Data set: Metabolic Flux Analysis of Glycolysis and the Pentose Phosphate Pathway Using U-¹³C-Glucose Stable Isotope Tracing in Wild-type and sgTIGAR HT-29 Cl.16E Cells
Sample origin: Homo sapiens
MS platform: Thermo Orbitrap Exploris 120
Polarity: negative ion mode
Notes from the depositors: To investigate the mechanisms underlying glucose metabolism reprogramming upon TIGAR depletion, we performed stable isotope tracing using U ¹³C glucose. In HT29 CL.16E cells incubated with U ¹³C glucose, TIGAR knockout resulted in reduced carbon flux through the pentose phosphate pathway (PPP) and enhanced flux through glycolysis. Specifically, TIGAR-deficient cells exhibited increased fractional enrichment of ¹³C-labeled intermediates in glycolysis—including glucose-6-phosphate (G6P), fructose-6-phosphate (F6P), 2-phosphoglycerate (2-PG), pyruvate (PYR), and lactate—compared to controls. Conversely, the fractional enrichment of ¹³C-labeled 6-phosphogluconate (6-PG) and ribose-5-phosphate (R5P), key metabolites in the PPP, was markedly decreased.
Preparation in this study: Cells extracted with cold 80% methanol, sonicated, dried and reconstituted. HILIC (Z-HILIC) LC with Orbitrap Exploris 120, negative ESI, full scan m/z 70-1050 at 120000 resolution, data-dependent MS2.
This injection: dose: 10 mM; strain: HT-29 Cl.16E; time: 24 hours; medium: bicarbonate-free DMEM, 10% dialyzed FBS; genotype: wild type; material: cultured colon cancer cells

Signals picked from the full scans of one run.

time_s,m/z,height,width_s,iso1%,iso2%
363,135.040,1.5e6,1,-,-
363,529.131,5.1e5,7,-,-
364,545.105,2.7e5,6,-,-
364,154.062,5.1e5,5,12,-
364,567.087,2.9e5,7,19,-
364,201.026,1.7e6,9,-,-
364,551.113,2.5e5,7,-,-
365,197.040,2.7e5,1,-,-
365,259.022,1.3e6,2,6,-
366,141.017,1.7e6,2,-,-
366,111.009,9.4e5,2,2,-
367,135.021,2.0e6,2,-,-
367,197.040,2.9e5,2,-,-
367,141.017,1.7e6,3,-,-
367,146.966,2.2e5,3,-,-
367,74.025,4.7e5,3,-,-
367,264.039,2.1e5,3,-,-
368,203.015,2.1e5,3,-,-
368,358.084,5.1e5,2,-,-
368,114.019,6.7e5,1,-,-
368,196.036,1.8e6,2,-,-
368,112.012,1.1e6,2,-,-
368,113.016,9.9e5,2,-,-
368,115.022,7.2e5,2,-,-
368,197.040,7.2e5,2,-,-
368,173.009,5.2e5,1,-,-
368,134.895,4.2e5,1,-,-
368,116.026,4.0e5,2,-,-
368,87.009,3.7e5,2,-,-
368,441.103,2.6e5,3,-,-
368,175.016,2.4e5,2,-,-
368,129.019,2.3e5,2,-,-
368,239.998,2.2e5,3,-,-
368,241.001,2.2e5,6,-,-
368,516.107,2.2e5,2,18,-
369,216.909,7.5e5,1,-,-
369,281.028,6.5e5,1,-,-
369,439.096,4.3e5,3,19,-
369,444.113,2.8e5,3,36,-
369,443.110,2.4e5,3,-,-
369,363.010,6.4e5,1,-,-
369,133.014,1.1e6,2,-,-
369,98.964,6.0e5,1,-,-
369,377.993,5.8e5,2,-,-
369,176.917,4.1e5,1,-,-
369,118.942,2.2e5,3,-,-
369,639.873,2.1e5,2,-,-
370,179.883,1.3e6,2,-,-
370,174.937,1.2e6,3,-,-
370,116.929,8.0e5,5,-,-
370,97.959,6.7e5,2,-,-
370,336.859,5.7e5,2,-,-
370,617.892,4.6e5,2,-,-
370,195.927,4.3e5,2,-,-
370,260.840,3.5e5,2,-,-
370,236.884,3.5e5,1,-,-
370,497.943,3.0e5,2,-,-
370,737.842,2.7e5,2,-,-
370,218.905,2.6e5,2,-,-
370,261.835,2.6e5,1,-,-
370,196.885,1.2e6,2,-,-
370,456.808,6.8e5,2,-,-
370,134.895,6.3e5,5,-,-
370,79.957,2.8e5,2,-,-
370,576.757,2.7e5,2,-,-
370,203.087,4.0e5,3,-,-
370,358.841,2.1e5,2,-,-
371,249.038,7.8e5,2,-,-
371,594.095,6.7e5,3,51,17
371,601.119,6.5e5,2,52,-
371,297.000,5.2e5,2,15,-
371,252.915,2.9e5,2,-,-
371,243.018,2.1e5,2,-,-
371,600.115,9.3e5,2,-,-
371,599.112,7.2e5,2,-,-
371,294.993,7.1e5,2,9,-
371,196.895,4.1e5,1,-,-
371,200.945,3.0e5,4,-,-
371,603.125,2.4e5,2,-,-
371,175.016,2.1e5,1,-,-
371,260.873,2.1e5,3,-,-
371,196.036,1.7e6,1,-,-
371,112.012,1.0e6,1,-,-
371,113.016,1.0e6,1,-,-
371,197.040,7.2e5,1,-,-
371,115.022,7.2e5,1,-,-
371,114.019,7.1e5,1,-,-
371,116.026,4.3e5,1,-,-
371,87.009,3.9e5,1,-,-
371,146.046,3.5e5,1,-,-
371,129.019,2.4e5,1,-,-
371,85.029,2.0e5,2,-,-
371,78.959,1.3e6,1,-,-
371,241.001,2.5e5,3,-,-
371,239.998,2.4e5,1,-,-
372,133.014,1.9e6,3,13,-
372,135.021,1.2e6,3,-,-
372,119.017,1.1e6,4,-,-
372,92.034,3.3e5,2,-,-
372,141.017,1.6e6,5,-,-
372,146.966,5.2e5,2,-,-
372,91.050,3.4e5,19,-,-
373,194.906,1.3e6,4,-,-
373,197.040,4.0e5,1,-,-
374,196.036,1.1e6,2,-,-
374,216.018,5.2e5,3,-,-
374,313.995,4.1e5,3,-,-
374,196.895,4.0e5,8,-,-
374,241.060,3.3e5,3,-,-
374,281.028,3.2e5,3,-,-
374,259.022,2.0e6,2,8,-
374,535.997,2.5e5,9,-,-
374,96.960,1.4e6,2,-,-
374,96.970,1.2e6,5,-,-
374,264.474,5.8e5,4,-,-
374,238.030,4.0e5,2,-,-
374,544.467,3.2e5,5,-,-
374,471.019,2.7e5,4,-,-
374,169.985,2.2e5,2,-,-
375,392.903,1.7e6,4,18,6
375,217.003,1.4e6,6,9,-
375,535.984,1.1e6,3,36,10
375,236.023,1.0e6,2,13,-
375,202.026,1.0e6,5,-,-
375,519.983,9.9e5,3,85,-
375,267.484,8.5e5,4,-,-
375,112.012,7.1e5,4,-,-
375,533.991,6.3e5,9,-,-
375,240.037,5.7e5,2,-,-
375,239.034,5.3e5,2,-,-
375,114.019,5.3e5,3,-,-
375,527.970,5.2e5,9,22,-
375,435.052,4.6e5,3,-,-
375,802.976,4.4e5,3,63,-
375,735.238,4.2e5,2,-,-
375,792.992,2.7e5,3,62,-
375,472.022,2.5e5,5,-,-
375,218.013,2.2e5,2,-,-
375,120.013,2.2e5,2,-,-
375,433.106,2.1e5,2,-,-
375,522.993,1.9e6,3,95,-
375,433.046,1.6e6,3,-,-
375,522.492,1.5e6,3,-,-
375,530.967,1.2e6,3,74,-
375,527.958,1.2e6,4,23,-
375,426.022,1.2e6,4,17,-
375,521.990,9.7e5,3,-,-
375,519.482,9.4e5,3,-,-
375,434.049,7.8e5,4,-,-
375,138.061,7.1e5,4,-,-
375,532.987,6.6e5,9,-,-
375,591.993,6.3e5,4,-,-
375,192.023,5.4e5,11,-,-
375,616.985,5.2e5,7,-,-
375,508.999,4.7e5,3,-,-
375,598.004,4.6e5,3,-,-
375,534.994,4.4e5,9,-,-
375,396.917,4.2e5,2,-,-
375,516.973,3.1e5,3,49,-
375,536.483,3.0e5,3,-,-
375,296.882,2.7e5,4,-,-
375,260.861,2.1e5,3,-,-
375,268.989,2.1e5,3,-,-
375,137.057,1.4e6,4,-,-
375,266.983,1.1e6,3,-,-
375,510.002,1.0e6,4,-,-
375,530.466,8.9e5,3,-,-
375,786.974,4.3e5,2,119,-
375,545.970,4.0e5,5,51,-
375,235.974,3.0e5,3,-,-
375,797.961,2.7e5,4,121,-
375,550.985,2.7e5,4,-,-
375,265.148,2.6e5,3,-,-
375,414.927,2.3e5,3,-,-
375,551.988,2.2e5,3,-,-
375,786.472,2.2e5,2,-,-
375,202.079,1.9e6,4,12,-
375,410.914,1.2e6,4,-,-
375,203.087,1.1e6,4,-,-
375,615.981,8.0e5,6,-,-
375,112.052,7.8e5,8,-,-
375,614.978,7.1e5,7,-,-
375,267.986,6.5e5,3,50,-
375,555.960,5.5e5,6,-,-
375,394.901,2.6e5,3,-,-
376,111.009,1.8e6,1,-,-
376,263.977,7.9e5,3,-,-
376,609.961,5.0e5,6,-,-
376,265.482,4.5e5,4,-,-
376,521.488,4.2e5,3,-,-
376,590.989,2.9e5,4,-,-
376,599.006,2.6e5,5,-,-
376,630.951,2.6e5,6,-,-
376,466.002,2.3e5,4,-,-
376,803.978,2.1e5,4,79,-
376,544.968,4.0e5,5,96,-
376,617.989,2.8e5,6,-,-
376,810.956,2.6e5,2,-,-
376,554.956,4.9e5,5,-,-
376,802.475,4.5e5,4,-,-
